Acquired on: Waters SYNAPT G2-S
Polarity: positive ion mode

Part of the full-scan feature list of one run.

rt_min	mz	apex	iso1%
1.62	325.177	1.1e3	-
1.65	313.139	6.2e3	-
1.65	257.081	5.8e3	-
1.65	198.076	5.4e3	-
1.65	130.050	4.3e3	-
1.65	163.040	4.2e3	-
1.65	226.070	3.9e3	-
1.65	140.071	3.7e3	-
1.65	164.038	2.7e3	-
1.65	318.166	2.5e3	-
1.65	203.082	2.1e3	-
1.65	187.109	1.6e3	-
1.65	353.136	1.3e3	-
1.65	202.086	1.0e3	-
1.65	252.086	1.0e3	-
1.65	337.177	7.6e2	-
1.67	417.117	6.9e3	-
1.67	155.071	5.2e3	-
1.67	287.160	5.2e3	-
1.67	219.115	4.5e3	-
1.67	247.108	3.6e3	-
1.67	357.211	3.6e3	-
1.67	277.118	3.6e3	20
1.67	178.086	3.5e3	-
1.67	277.155	3.5e3	-
1.67	261.145	3.3e3	-
1.67	123.044	3.2e3	-
1.67	241.154	3.0e3	-
1.67	255.066	1.9e3	-
1.67	359.132	1.8e3	-
1.67	303.097	1.3e3	-
1.67	314.160	1.1e3	-
1.67	125.060	1.1e3	-
1.67	309.180	1.0e3	-
1.67	233.129	7.8e2	-
1.68	267.134	7.5e3	-
1.68	152.071	5.0e3	-
1.68	338.135	4.8e3	-
1.68	110.060	3.3e3	-
1.68	210.075	2.8e3	-
1.68	279.094	1.8e3	-
1.68	374.144	1.7e3	-
1.68	289.120	1.4e3	-
1.70	245.160	7.3e3	-
1.70	244.154	7.1e3	-
1.70	623.125	4.7e3	-
1.70	231.171	3.2e3	-
1.70	284.147	3.0e3	-
1.70	183.113	2.8e3	-
1.70	310.147	2.7e3	-
1.70	323.160	2.4e3	-
1.70	214.144	2.0e3	-
1.70	155.118	1.8e3	-
1.70	248.093	6.5e2	-
1.72	159.029	6.3e3	-
1.72	401.238	4.7e3	-
1.72	220.063	4.2e3	-
1.72	413.177	1.4e3	-
1.73	223.097	7.6e3	-
1.73	362.217	6.2e3	-
1.73	181.086	5.9e3	-
1.73	449.107	5.5e3	-
1.73	241.107	5.4e3	-
1.73	133.086	5.4e3	-
1.73	208.061	4.1e3	-
1.73	317.120	3.6e3	-
1.73	200.165	3.0e3	-
1.73	167.071	2.9e3	-
1.73	177.112	2.8e3	-
1.73	232.097	1.9e3	-
1.73	197.093	1.7e3	-
1.73	297.181	1.7e3	-
1.73	252.135	1.5e3	-
1.73	281.099	1.4e3	-
1.73	326.171	1.4e3	-
1.75	168.113	5.5e3	-
1.75	234.113	5.4e3	-
1.75	272.094	4.5e3	-
1.75	164.036	3.2e3	-
1.75	259.075	2.9e3	-
1.75	285.124	2.9e3	-
1.75	254.150	1.4e3	-
1.75	261.088	1.2e3	-
1.75	335.159	1.1e3	-
1.75	293.116	1.0e3	-
1.75	103.054	7.8e2	-
1.75	193.087	7.3e2	-
1.77	146.060	5.5e3	-
1.77	225.124	5.4e3	-
1.77	107.049	5.0e3	-
1.77	202.108	3.7e3	-
1.77	149.060	3.3e3	-
1.77	274.111	3.2e3	-
1.77	216.123	2.8e3	-
1.77	195.065	2.2e3	-
1.77	250.109	2.0e3	-
1.77	192.066	1.8e3	-
1.77	128.107	1.6e3	-
1.77	129.069	1.4e3	-
1.77	173.107	1.0e3	-
1.77	133.065	9.4e2	-
1.79	137.060	7.6e3	-
1.79	332.134	7.5e3	-
1.79	283.165	6.2e3	-
1.79	186.058	5.0e3	-
1.79	211.144	4.6e3	-
1.79	445.264	3.9e3	-
1.79	156.102	3.8e3	-
1.79	462.291	3.0e3	-
1.79	125.060	2.5e3	-
1.79	237.160	2.1e3	-
1.79	200.128	2.1e3	-
1.79	255.134	1.9e3	-
1.79	467.245	1.8e3	-
1.79	189.103	1.6e3	-
1.79	123.081	1.3e3	-
1.79	125.097	1.3e3	-
1.79	209.081	1.1e3	-
1.79	172.077	1.0e3	-
1.79	240.086	6.6e2	-
1.80	251.139	7.3e3	-
1.80	180.102	5.2e3	-
1.80	221.129	4.7e3	-
1.80	178.086	4.5e3	-
1.80	283.129	4.1e3	-
1.80	265.154	2.5e3	-
1.80	146.097	1.1e3	-
1.80	223.133	9.9e2	-
1.82	134.060	7.4e3	-
1.82	427.135	7.3e3	-
1.82	149.096	5.7e3	-
1.82	406.208	4.7e3	-
1.82	192.103	4.0e3	-
1.82	131.086	3.7e3	-
1.82	178.050	3.6e3	-
1.82	167.107	3.5e3	-
1.82	145.102	2.9e3	-
1.82	121.065	2.8e3	-
1.82	163.112	2.6e3	-
1.82	150.055	2.5e3	-
1.82	238.106	2.5e3	-
1.82	220.097	2.5e3	-
1.82	246.170	2.3e3	-
1.82	153.091	2.1e3	-
1.82	117.071	1.4e3	-
1.82	246.077	1.3e3	-
1.82	395.186	1.3e3	-
1.82	173.096	1.0e3	-
1.82	145.065	6.6e2	-
1.82	115.055	6.4e2	-
1.84	195.102	7.5e3	-
1.84	271.060	6.8e3	-
1.84	310.165	6.4e3	28
1.84	243.066	5.6e3	-
1.84	158.061	5.5e3	-
1.84	175.148	3.4e3	-
1.84	207.065	3.4e3	-
1.84	327.141	2.9e3	-
1.84	215.069	2.3e3	-
1.84	276.158	2.3e3	-
1.84	132.045	2.2e3	-
1.84	242.139	1.8e3	-
1.84	204.102	1.6e3	-
1.84	119.086	1.5e3	-
1.84	205.086	1.1e3	-
1.84	322.131	9.0e2	-
1.85	387.162	4.7e3	-
1.85	565.155	2.3e3	-
1.85	168.102	2.0e3	-
1.85	283.112	1.8e3	-
1.85	141.018	6.5e2	-
1.87	209.129	7.6e3	-
1.87	174.092	7.4e3	-
1.87	160.076	4.5e3	-
1.87	181.086	4.4e3	-
1.87	266.139	4.4e3	-
1.87	413.178	3.6e3	-
1.87	163.075	3.4e3	-
1.87	250.144	3.0e3	-
1.87	135.081	2.3e3	-
1.87	211.133	1.8e3	-
1.87	193.122	1.7e3	-
1.87	332.158	9.1e2	-
1.89	269.150	7.8e3	-
1.89	180.066	7.7e3	-
1.89	261.091	7.1e3	-
1.89	189.127	7.0e3	-
1.89	132.102	6.9e3	-
1.89	158.097	6.5e3	-
1.89	243.135	6.4e3	-
1.89	123.044	5.9e3	-
1.89	201.124	5.6e3	-
1.89	207.138	4.9e3	-
1.89	247.130	4.9e3	-
1.89	231.113	4.8e3	-
1.89	145.029	4.2e3	-
1.89	225.124	3.3e3	-
1.89	168.081	3.2e3	-
1.89	181.098	2.3e3	-
1.89	147.117	1.8e3	-
1.89	232.134	1.6e3	-
1.89	219.138	1.5e3	-
1.89	270.134	1.2e3	-
1.89	251.103	1.1e3	-
1.89	273.127	1.0e3	-
1.89	246.114	5.5e2	-
1.92	109.102	7.7e3	-
1.92	331.132	5.3e3	-
1.92	151.112	4.8e3	-
1.92	123.117	3.6e3	-
1.92	143.073	3.5e3	-
1.92	343.136	2.7e3	-
1.92	151.076	2.0e3	-
1.92	272.094	1.3e3	-
1.92	181.049	1.1e3	-
1.92	151.040	1.0e3	-
1.92	128.062	6.1e2	-
1.93	303.153	5.9e3	-
1.93	161.108	4.7e3	-
1.93	163.123	4.3e3	-
1.93	176.107	3.7e3	-
1.93	122.060	3.6e3	-
1.93	162.091	3.6e3	-
1.93	128.071	3.2e3	-
1.93	357.151	3.2e3	-
1.93	176.072	2.8e3	-
1.93	148.076	2.7e3	-
1.93	359.135	2.4e3	-
1.93	253.154	2.3e3	-
1.93	220.098	2.0e3	-
1.93	313.129	1.6e3	-
1.93	311.146	1.2e3	-
1.93	215.104	1.2e3	-
1.93	346.198	9.6e2	-
1.93	328.120	8.3e2	-
1.93	253.142	6.1e2	-
1.95	191.107	4.6e3	-
1.95	550.343	3.7e3	-
1.95	131.086	3.5e3	-
1.95	314.197	2.1e3	-
1.95	173.133	1.4e3	-
1.97	576.171	7.3e3	-
1.97	287.055	2.7e3	-
1.97	252.134	2.2e3	-
1.97	229.105	1.3e3	-
1.97	177.102	1.3e3	-
1.97	260.093	9.0e2	-
1.99	179.107	5.7e3	-
1.99	136.076	2.8e3	-
1.99	240.121	2.7e3	-
1.99	125.096	1.3e3	-
1.99	161.096	1.2e3	-
1.99	224.091	1.2e3	-
2.00	123.117	4.0e3	-
2.00	296.160	2.2e3	-
2.00	132.081	1.9e3	-
2.00	105.070	1.8e3	-
2.00	159.092	1.5e3	-
2.00	107.086	1.5e3	-
2.00	170.061	1.2e3	-
2.00	177.092	1.1e3	-
2.00	248.094	6.6e2	-
2.02	109.101	7.6e3	-
2.02	170.081	5.2e3	-
2.02	151.112	4.2e3	-
2.02	325.136	2.8e3	-
2.02	342.191	2.8e3	-
2.02	153.055	2.7e3	-
2.02	195.077	2.0e3	-
2.02	280.118	1.4e3	-
2.02	427.194	1.4e3	-
2.02	257.129	1.1e3	-
2.02	264.089	1.1e3	-
2.02	125.060	1.1e3	-
2.02	439.157	1.1e3	-
2.02	205.123	1.0e3	-
2.02	149.071	9.8e2	-
2.04	289.070	4.2e3	-
2.04	196.097	3.3e3	-
2.04	236.091	3.1e3	-
2.04	283.115	2.7e3	-
2.04	206.081	2.4e3	-
2.04	207.101	1.9e3	-
2.04	293.147	1.0e3	-
2.04	360.192	9.8e2	-
2.04	183.102	7.5e2	-
2.04	296.148	6.7e2	-
2.05	251.139	7.8e3	15
2.05	319.126	4.0e3	-
2.05	237.123	3.4e3	-
2.05	137.096	2.2e3	-
2.05	205.085	5.8e2	-
2.07	251.088	6.6e3	-
2.07	118.065	4.3e3	-
2.07	144.045	3.7e3	-
2.07	252.122	3.3e3	-
2.07	242.139	2.7e3	-
2.07	316.126	2.6e3	-
2.07	267.121	2.5e3	-
2.07	210.111	2.4e3	-
2.07	269.136	1.4e3	-
2.07	233.118	9.4e2	-
2.07	361.233	9.3e2	-
2.07	262.110	8.9e2	-
2.07	133.066	5.5e2	-
2.09	194.081	6.3e3	-
2.09	280.166	4.5e3	-
2.09	163.039	3.1e3	-
2.09	123.044	2.9e3	-
2.09	263.089	2.6e3	-
2.09	192.065	2.5e3	-
2.09	239.090	1.6e3	-
2.09	410.104	1.6e3	-
2.09	266.102	1.4e3	-
2.09	264.124	1.4e3	-
2.09	241.104	1.3e3	-
2.09	117.070	6.8e2	-
2.09	278.101	4.4e2	-
2.11	243.113	7.5e3	16
2.11	253.155	7.3e3	-
2.11	274.107	6.6e3	-
2.11	265.155	6.2e3	-
2.11	182.118	6.1e3	-
2.11	191.107	5.4e3	-
2.11	249.110	5.2e3	-
2.11	149.096	5.0e3	-
2.11	154.123	4.4e3	-
2.11	227.128	4.1e3	-
2.11	353.084	2.9e3	-
2.11	329.153	2.7e3	-
2.11	131.086	2.5e3	-
2.11	193.086	1.8e3	-
2.11	148.113	1.3e3	-
2.11	240.123	1.3e3	-
2.11	399.164	5.9e2	-
2.11	177.127	5.4e2	-
2.11	206.045	5.1e2	-
2.12	150.092	5.9e3	-
2.12	440.190	4.0e3	-
2.12	162.092	3.9e3	-
2.12	163.112	3.2e3	-
2.12	197.117	3.1e3	-
2.12	343.136	3.1e3	-
2.12	167.107	2.8e3	-
2.12	209.154	2.7e3	-
2.12	365.157	2.2e3	-
2.12	122.060	2.1e3	-
2.12	190.087	1.4e3	-
2.12	145.050	1.3e3	-
2.12	135.117	1.1e3	-
2.12	127.039	7.5e2	-
2.12	594.304	6.6e2	-
2.12	175.148	5.9e2	-
2.14	225.160	4.2e3	-
2.14	223.144	3.4e3	-
2.14	425.179	2.2e3	-
2.14	265.105	1.3e3	-
2.14	189.091	1.2e3	-
2.14	247.133	6.2e2	-
2.16	202.098	5.3e3	-
2.16	211.144	4.7e3	-
2.16	279.170	2.8e3	-
2.16	139.075	1.6e3	-
2.16	309.130	1.4e3	-
2.16	155.072	1.3e3	-
2.16	143.085	8.7e2	-
2.16	211.108	8.1e2	-
2.16	161.133	4.9e2	-
2.19	147.044	6.8e3	-
2.19	287.091	4.4e3	22
2.19	147.081	2.0e3	-
2.19	277.118	1.9e3	-
2.19	251.089	1.9e3	-
2.19	165.128	1.4e3	-
2.19	171.117	6.0e2	-
2.19	116.976	5.5e2	-
2.19	272.064	5.4e2	-
2.19	130.009	5.1e2	-
2.19	221.154	4.1e2	-
2.20	592.297	6.5e3	36
2.20	239.139	6.3e3	-
2.20	355.173	3.0e3	-
2.20	291.100	2.5e3	-
2.20	245.095	2.4e3	-
2.20	463.255	1.5e3	-
2.20	280.116	1.4e3	-
2.20	401.179	8.2e2	-
2.20	253.143	6.6e2	-
2.20	159.117	6.6e2	-
2.20	225.148	6.3e2	-
2.22	198.113	6.3e3	15
2.22	252.121	6.2e3	-
2.22	192.102	5.2e3	-
2.22	279.134	4.6e3	-
2.22	165.091	4.4e3	-
2.22	222.131	2.6e3	-
2.22	134.097	2.4e3	-
2.22	123.081	1.9e3	-
2.22	170.118	1.5e3	-
2.22	223.133	1.3e3	-
